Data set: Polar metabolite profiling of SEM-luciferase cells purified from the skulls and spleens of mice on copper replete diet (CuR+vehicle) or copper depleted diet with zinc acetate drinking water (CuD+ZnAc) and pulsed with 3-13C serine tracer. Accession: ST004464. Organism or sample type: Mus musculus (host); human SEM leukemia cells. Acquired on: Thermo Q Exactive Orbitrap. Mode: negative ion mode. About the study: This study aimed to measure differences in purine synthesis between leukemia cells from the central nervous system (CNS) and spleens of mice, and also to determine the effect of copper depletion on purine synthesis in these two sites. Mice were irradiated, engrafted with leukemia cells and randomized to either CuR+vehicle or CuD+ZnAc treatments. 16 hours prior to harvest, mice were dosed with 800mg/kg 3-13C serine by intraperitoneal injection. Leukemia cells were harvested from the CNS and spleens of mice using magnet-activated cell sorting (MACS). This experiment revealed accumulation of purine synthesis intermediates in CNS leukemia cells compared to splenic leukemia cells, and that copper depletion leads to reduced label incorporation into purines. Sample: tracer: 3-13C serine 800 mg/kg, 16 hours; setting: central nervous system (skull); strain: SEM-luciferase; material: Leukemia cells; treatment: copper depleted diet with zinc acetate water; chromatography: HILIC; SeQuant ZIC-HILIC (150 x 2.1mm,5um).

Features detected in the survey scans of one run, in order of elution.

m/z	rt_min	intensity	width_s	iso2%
185.083	2.29	6.7e5	26	-
133.041	2.29	5.5e5	6	-
237.052	2.29	5.5e5	13	-
193.992	2.29	3.9e5	28	-
169.088	2.29	3.8e5	40	-
275.105	2.29	3.0e5	7	-
203.093	2.29	2.9e5	9	-
168.013	2.31	8.9e5	36	-
197.082	2.31	4.6e5	29	-
241.120	2.33	1.2e6	17	-
192.067	2.33	5.3e5	18	-
834.533	2.33	3.5e5	11	-
116.014	2.33	2.4e5	7	-
107.992	2.35	2.3e6	14	-
172.098	2.35	4.9e5	15	-
165.056	2.35	3.8e5	21	-
135.046	2.35	3.3e5	29	-
856.614	2.35	2.7e5	11	-
129.039	2.35	2.5e5	23	-
123.902	2.37	5.2e5	40	-
465.110	2.37	5.1e5	11	-
94.993	2.37	2.9e5	22	-
468.955	2.39	9.8e5	24	-
364.063	2.39	7.5e5	13	-
179.000	2.41	1.4e6	29	-
381.982	2.41	8.3e5	11	-
159.103	2.41	7.8e5	17	-
220.066	2.41	6.3e5	15	-
194.083	2.41	2.8e5	8	-
313.176	2.41	2.7e5	15	-
224.003	2.41	2.0e5	14	-
167.018	2.41	2.0e5	15	-
101.061	2.43	1.1e6	17	-
131.072	2.43	7.6e5	22	-
114.937	2.43	5.1e5	60	-
143.072	2.43	4.8e5	46	-
196.007	2.43	3.8e5	29	-
744.558	2.43	3.2e5	16	-
151.001	2.43	2.8e5	24	-
178.976	2.43	2.4e5	15	-
179.992	2.45	1.7e6	37	-
407.003	2.45	9.3e5	22	-
210.024	2.45	6.1e5	11	-
649.989	2.45	5.6e5	9	-
181.000	2.45	3.8e5	14	-
222.015	2.45	3.3e5	16	-
88.004	2.45	2.9e5	34	-
277.145	2.45	2.8e5	15	-
105.976	2.45	2.7e5	15	-
153.020	2.45	2.2e5	20	-
107.992	2.47	2.8e6	7	-
261.938	2.47	2.2e6	14	-
822.583	2.47	8.2e5	20	-
413.944	2.47	6.6e5	25	-
138.990	2.47	4.0e5	22	-
262.975	2.47	4.0e5	28	-
178.052	2.47	3.9e5	17	-
847.007	2.47	3.8e5	9	-
145.015	2.47	3.7e5	41	-
71.890	2.47	3.5e5	22	-
816.545	2.47	2.9e5	26	-
222.968	2.47	1.9e5	10	-
150.990	2.48	3.4e6	44	-
110.991	2.48	2.2e6	7	-
178.986	2.48	1.5e6	20	-
121.983	2.48	1.0e6	42	-
188.093	2.48	9.7e5	16	-
209.003	2.48	7.6e5	6	-
135.003	2.48	6.9e5	42	-
172.958	2.48	6.8e5	10	-
133.017	2.48	6.6e5	25	-
415.009	2.48	6.4e5	17	-
145.052	2.48	6.1e5	8	-
222.971	2.48	5.0e5	32	-
85.030	2.48	3.2e5	28	-
184.968	2.48	2.7e5	6	-
316.012	2.48	2.6e5	16	-
93.035	2.48	2.4e5	10	-
126.012	2.50	2.6e6	13	29
364.992	2.50	6.7e5	8	-
151.041	2.50	4.9e5	26	-
127.077	2.50	3.2e5	10	-
147.057	2.50	2.6e5	15	-
227.166	2.50	2.1e5	15	-
149.001	2.52	7.3e5	20	-
284.957	2.52	3.7e5	26	-
850.616	2.52	2.4e5	10	-
195.004	2.54	2.9e6	48	-
179.001	2.54	1.7e6	24	-
115.040	2.54	1.7e6	13	-
113.025	2.54	4.8e5	11	-
194.007	2.54	3.8e5	24	-
224.978	2.56	3.3e6	38	-
91.022	2.56	2.0e6	10	-
186.114	2.56	9.0e5	17	-
179.003	2.56	7.0e5	15	-
132.930	2.56	3.4e5	8	-
199.961	2.56	2.6e5	9	-
237.078	2.56	2.5e5	8	-
161.010	2.56	2.4e5	20	-
397.949	2.58	2.6e6	22	-
142.963	2.58	2.3e6	6	-
180.996	2.58	1.0e6	40	-
288.110	2.58	4.6e5	18	-
150.998	2.58	3.3e5	33	-
243.034	2.58	2.7e5	7	-
139.939	2.58	2.6e5	22	-
166.985	2.60	2.1e6	46	-
425.006	2.60	4.9e5	13	-
136.990	2.60	2.5e5	9	-
368.967	2.62	8.4e5	14	-
181.992	2.64	1.5e6	47	-
179.057	2.64	7.3e5	41	-
200.003	2.64	6.7e5	18	-
158.083	2.64	4.7e5	21	-
384.964	2.64	4.5e5	11	-
218.985	2.64	2.8e5	11	-
83.014	2.66	2.6e6	9	-
322.981	2.66	1.4e6	26	-
151.006	2.66	1.3e6	40	-
192.999	2.66	4.4e5	10	-
131.036	2.66	4.1e5	6	-
533.993	2.66	3.6e5	15	-
178.986	2.68	1.4e6	9	-
176.039	2.68	9.6e5	18	-
142.051	2.68	3.9e5	9	-
229.145	2.68	3.1e5	21	-
95.014	2.70	1.5e6	7	-
461.909	2.70	1.2e6	17	-
225.982	2.70	4.6e5	22	-
83.025	2.71	1.8e6	6	-
117.056	2.71	1.7e6	18	-
91.030	2.71	1.0e6	10	-
177.997	2.71	7.5e5	18	-
98.025	2.71	5.6e5	7	-
364.988	2.71	4.3e5	9	-
170.010	2.71	3.2e5	6	-
120.009	2.73	2.0e6	48	-
392.987	2.73	9.8e5	18	-
151.998	2.73	8.6e5	33	-
130.018	2.73	7.6e5	11	-
223.981	2.73	6.6e5	32	-
137.998	2.73	6.1e5	33	-
133.017	2.73	6.0e5	11	-
214.146	2.73	5.9e5	8	-
133.995	2.73	5.0e5	36	-
153.975	2.73	4.6e5	8	-
174.998	2.73	3.7e5	33	-
148.024	2.75	1.1e6	33	-
262.920	2.75	7.2e5	9	-
165.993	2.77	3.3e6	45	-
202.109	2.77	1.4e6	17	-
96.999	2.77	1.3e6	49	-
165.997	2.77	1.2e6	29	-
442.934	2.77	1.1e6	17	-
118.030	2.77	4.9e5	32	-
194.988	2.77	4.8e5	15	-
157.963	2.77	4.7e5	8	-
105.022	2.79	1.7e6	13	-
462.902	2.79	5.7e5	13	-
244.946	2.79	5.1e5	14	-
199.949	2.81	2.2e6	22	-
190.970	2.81	1.9e6	15	-
125.012	2.81	1.5e6	16	-
183.067	2.81	1.2e6	10	-
83.991	2.81	9.6e5	8	-
110.995	2.81	9.0e5	8	-
127.976	2.81	8.9e5	13	-
372.959	2.81	6.2e5	13	-
448.921	2.83	3.0e6	17	-
260.923	2.83	2.7e6	23	-
426.963	2.83	2.1e6	10	-
172.954	2.83	1.8e6	19	-
79.019	2.83	1.2e6	9	-
85.005	2.83	1.1e6	92	-
194.007	2.83	7.8e5	14	-
108.976	2.85	4.0e6	24	-
139.964	2.85	1.8e6	13	-
213.963	2.85	1.1e6	7	-
106.736	2.85	8.7e5	11	-
404.931	2.85	7.9e5	11	-
488.913	2.85	6.8e5	15	-
261.959	2.87	3.9e6	18	-
130.932	2.87	1.0e6	16	-
293.954	2.87	9.7e5	13	-
146.927	2.87	4.7e5	11	-
141.956	2.89	4.0e6	16	-
854.889	2.89	3.1e6	10	-
150.986	2.89	3.0e6	22	-
302.967	2.89	2.2e6	22	-
155.963	2.89	2.1e6	13	-
287.998	2.89	1.5e6	13	-
83.991	2.89	1.5e6	7	-
129.020	2.89	1.1e6	30	-
154.015	2.89	7.4e5	13	-
95.014	2.91	3.4e6	31	-
107.037	2.91	3.2e6	8	-
187.949	2.91	1.6e6	15	-
143.959	2.91	1.5e6	14	-
137.979	2.91	1.4e6	16	-
